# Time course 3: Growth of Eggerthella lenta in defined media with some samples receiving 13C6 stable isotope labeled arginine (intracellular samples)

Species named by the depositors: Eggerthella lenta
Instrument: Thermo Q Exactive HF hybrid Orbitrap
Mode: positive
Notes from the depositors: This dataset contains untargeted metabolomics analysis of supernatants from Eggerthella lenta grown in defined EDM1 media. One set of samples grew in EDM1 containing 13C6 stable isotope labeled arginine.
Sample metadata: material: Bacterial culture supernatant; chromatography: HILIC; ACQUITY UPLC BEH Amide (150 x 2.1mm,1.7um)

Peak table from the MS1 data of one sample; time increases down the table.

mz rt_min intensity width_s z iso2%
365.1062 8.38 2.7e4 3 - -
214.1497 8.39 2.4e5 11 - -
214.1363 8.39 5.0e4 6 - -
238.9076 8.39 4.9e4 6 - -
198.1337 8.39 2.9e4 44 - -
96.0525 8.39 2.8e4 35 - -
133.0319 8.39 2.6e4 7 - -
214.0395 8.40 5.6e4 5 - -
236.9388 8.40 4.6e4 21 - -
197.1676 8.41 9.1e4 10 - -
214.0352 8.43 2.2e5 4 - -
70.0652 8.43 1.9e5 8 - -
215.0807 8.43 9.0e4 8 - -
220.1703 8.43 4.4e4 24 - -
170.1174 8.43 3.0e4 17 - -
168.1383 8.43 3.0e4 20 - -
140.1072 8.43 3.0e4 8 - -
214.1459 8.44 3.0e5 15 - -
214.0524 8.44 7.5e4 5 - -
231.1058 8.45 9.3e4 8 - -
200.0748 8.45 4.0e4 4 - -
288.1965 8.45 3.0e4 12 - -
72.9372 8.45 2.7e4 28 - -
198.1771 8.46 2.5e5 11 - -
196.1521 8.46 6.8e4 12 - -
277.9104 8.46 5.3e4 52 - -
213.9759 8.46 5.0e4 11 - -
142.0976 8.46 3.3e4 22 - -
121.0396 8.46 2.6e4 13 - -
214.9727 8.47 1.8e5 4 - -
214.1192 8.47 1.3e5 18 - -
462.1475 8.47 3.8e4 20 - -
214.1435 8.48 1.5e5 5 - -
214.9772 8.48 7.7e4 6 - -
214.0312 8.50 3.2e5 39 1 -
166.0535 8.50 2.9e5 4 - -
196.1203 8.50 6.1e4 14 - -
196.1870 8.50 5.8e4 21 - -
156.1497 8.50 3.7e4 6 - -
274.2743 8.50 3.7e4 23 - -
299.9130 8.50 2.8e4 8 - -
186.9565 8.50 2.7e4 7 - -
198.1767 8.51 2.2e5 3 - -
132.1046 8.51 4.5e4 5 - -
159.0266 8.51 3.1e4 7 - -
196.1803 8.52 1.8e5 17 - -
88.0757 8.52 1.8e5 16 - -
158.0346 8.52 5.0e4 10 - -
200.0742 8.52 4.5e4 12 - -
100.0775 8.52 4.0e4 51 - -
208.1821 8.52 3.1e4 6 - -
214.0358 8.53 1.7e5 2 - -
198.1960 8.53 6.9e4 7 - -
119.0856 8.53 6.5e4 45 - -
118.0885 8.53 3.3e4 7 - -
214.1468 8.54 2.9e5 2 - -
105.0448 8.54 1.6e5 6 - -
196.2194 8.54 5.8e4 38 - -
152.1078 8.54 4.0e4 2 - -
214.0290 8.55 2.0e5 5 1 -
198.1767 8.55 1.9e5 3 - -
74.0601 8.55 1.2e5 61 - -
584.8595 8.55 3.5e4 34 - -
106.0498 8.55 2.9e4 10 - -
258.1103 8.57 1.5e5 3 - -
120.0809 8.58 2.4e5 31 - -
367.9916 8.58 8.1e4 4 - -
239.1496 8.58 4.2e4 4 - -
120.1035 8.59 2.4e5 8 - -
70.0652 8.59 1.9e5 13 - -
130.0864 8.59 1.7e5 9 - -
215.0807 8.59 8.7e4 3 - -
78.0422 8.59 5.2e4 3 - -
139.0503 8.59 4.7e4 42 - -
196.2223 8.59 4.7e4 4 - -
223.0545 8.59 2.8e4 6 - -
196.1445 8.59 2.7e4 5 - -
114.0915 8.60 3.0e5 21 - -
95.0492 8.60 2.8e5 18 - -
92.0370 8.60 1.6e5 27 - -
158.0192 8.60 5.3e4 8 - -
195.1229 8.60 4.9e4 31 - -
215.0775 8.60 4.5e4 6 - -
389.9736 8.60 3.3e4 3 - -
133.0319 8.60 2.9e4 24 - -
150.0140 8.60 2.8e4 3 - -
197.1682 8.61 1.1e5 8 - -
106.0500 8.61 9.8e4 5 - -
74.0988 8.61 6.9e4 10 - -
672.4105 8.61 3.7e4 6 - -
213.9698 8.61 3.4e4 10 - -
120.1035 8.64 2.2e5 3 - -
219.0481 8.64 6.7e4 71 - -
214.0522 8.64 5.6e4 3 - -
173.1283 8.64 3.6e4 32 - -
471.7967 8.64 3.4e4 39 - -
217.0824 8.64 2.8e4 11 - -
228.2335 8.64 2.7e4 7 - -
88.0758 8.65 1.7e5 7 - -
78.0422 8.65 4.4e4 5 - -
228.2323 8.65 3.5e4 34 - -
606.8715 8.65 2.6e4 12 - -
225.2049 8.67 3.0e4 8 - -
231.1108 8.68 1.4e5 8 - -
214.0602 8.68 1.1e5 26 - -
196.1560 8.68 1.0e5 20 - -
214.0534 8.68 8.1e4 5 - -
162.9072 8.68 2.6e4 5 - -
117.0659 8.68 2.6e4 17 - -
198.1959 8.70 5.8e4 6 - -
106.0499 8.70 4.0e4 6 - -
88.0216 8.70 3.4e4 39 - -
518.3180 8.70 2.6e4 14 - -
75.0999 8.71 1.8e5 6 - -
148.0606 8.71 1.2e5 3 - -
98.0713 8.71 1.0e5 54 - -
95.0492 8.72 2.7e5 5 - -
196.1525 8.72 7.5e4 8 - -
78.0422 8.72 5.0e4 8 - -
172.9566 8.72 4.4e4 43 - -
215.0354 8.72 4.2e4 23 - -
206.0668 8.72 3.6e4 12 - -
123.0553 8.72 2.9e4 27 - -
218.2121 8.72 2.8e4 5 - -
142.9618 8.72 2.7e4 20 - -
139.1231 8.74 2.1e5 19 1 -
170.1174 8.74 3.4e4 13 - -
213.8671 8.74 3.3e4 8 - -
147.9837 8.74 2.6e4 14 - -
113.9638 8.75 1.1e5 83 - -
198.1769 8.76 2.8e5 12 - -
70.0652 8.76 1.8e5 5 - -
88.0757 8.76 1.7e5 7 - -
231.1109 8.76 1.1e5 3 - -
197.1679 8.76 9.2e4 9 - -
214.2118 8.76 4.8e4 34 - -
214.3121 8.76 3.8e4 12 - -
215.0736 8.76 3.8e4 9 - -
210.1847 8.76 3.2e4 14 - -
73.0889 8.76 3.1e4 23 - -
140.0822 8.76 2.9e4 5 - -
179.0642 8.76 2.8e4 8 - -
144.0851 8.76 2.7e4 12 - -
159.0765 8.77 1.1e5 4 - -
182.1236 8.77 8.6e4 3 - -
198.0848 8.77 8.3e4 3 - -
198.1768 8.81 2.2e5 4 - -
214.0670 8.81 1.9e5 6 - -
88.0757 8.81 1.8e5 21 - -
74.0991 8.81 4.1e4 8 - -
88.0215 8.81 3.6e4 6 - -
223.0545 8.81 2.6e4 10 - -
215.1088 8.82 4.5e4 5 - -
218.0843 8.82 3.6e4 52 - -
214.9711 8.83 1.9e5 6 - -
213.2136 8.83 1.6e5 10 - -
196.9431 8.83 3.4e4 10 - -
214.0294 8.84 2.8e5 8 - -
214.1309 8.84 4.8e4 9 - -
521.7735 8.84 4.3e4 41 - -
628.3847 8.84 4.2e4 6 - -
196.1171 8.85 4.8e4 7 - -
100.0776 8.85 4.3e4 33 - -
198.2366 8.85 3.2e4 22 - -
157.0195 8.85 2.8e4 88 - -
214.1456 8.86 3.2e5 17 - -
95.0492 8.86 2.9e5 11 - -
214.2039 8.86 5.8e4 24 - -
214.1491 8.87 2.9e5 5 - -
214.1122 8.87 2.3e5 14 - -
197.1678 8.87 8.5e4 8 - -
196.1529 8.87 6.6e4 4 - -
78.0422 8.87 5.1e4 5 - -
215.0739 8.87 3.4e4 12 - -
203.1253 8.87 3.1e4 11 - -
217.0827 8.87 3.0e4 7 - -
161.0264 8.87 2.6e4 62 - -
105.0448 8.89 1.8e5 23 - -
75.0999 8.89 1.7e5 4 - -
343.2122 8.89 4.4e4 96 - -
73.0889 8.90 3.0e4 9 - -
70.0652 8.91 1.8e5 10 - -
196.1191 8.91 5.8e4 25 - -
159.0265 8.91 5.5e4 7 - -
200.1849 8.91 2.8e4 5 - -
214.1390 8.92 6.7e4 13 - -
195.1231 8.92 4.5e4 10 - -
223.0545 8.92 3.7e4 4 - -
131.9619 8.93 2.6e4 6 - -
198.1957 8.94 6.3e4 21 - -
492.8172 8.94 5.5e4 6 - -
197.1680 8.95 1.0e5 9 - -
166.0977 8.95 4.3e4 17 - -
238.9076 8.95 3.6e4 3 - -
214.1259 8.96 6.5e4 8 - -
220.1703 8.96 4.5e4 34 - -
161.9697 8.96 3.1e4 16 - -
214.1883 8.96 2.6e4 5 - -
95.0492 8.97 2.7e5 4 - -
144.1021 8.97 1.7e5 142 - -
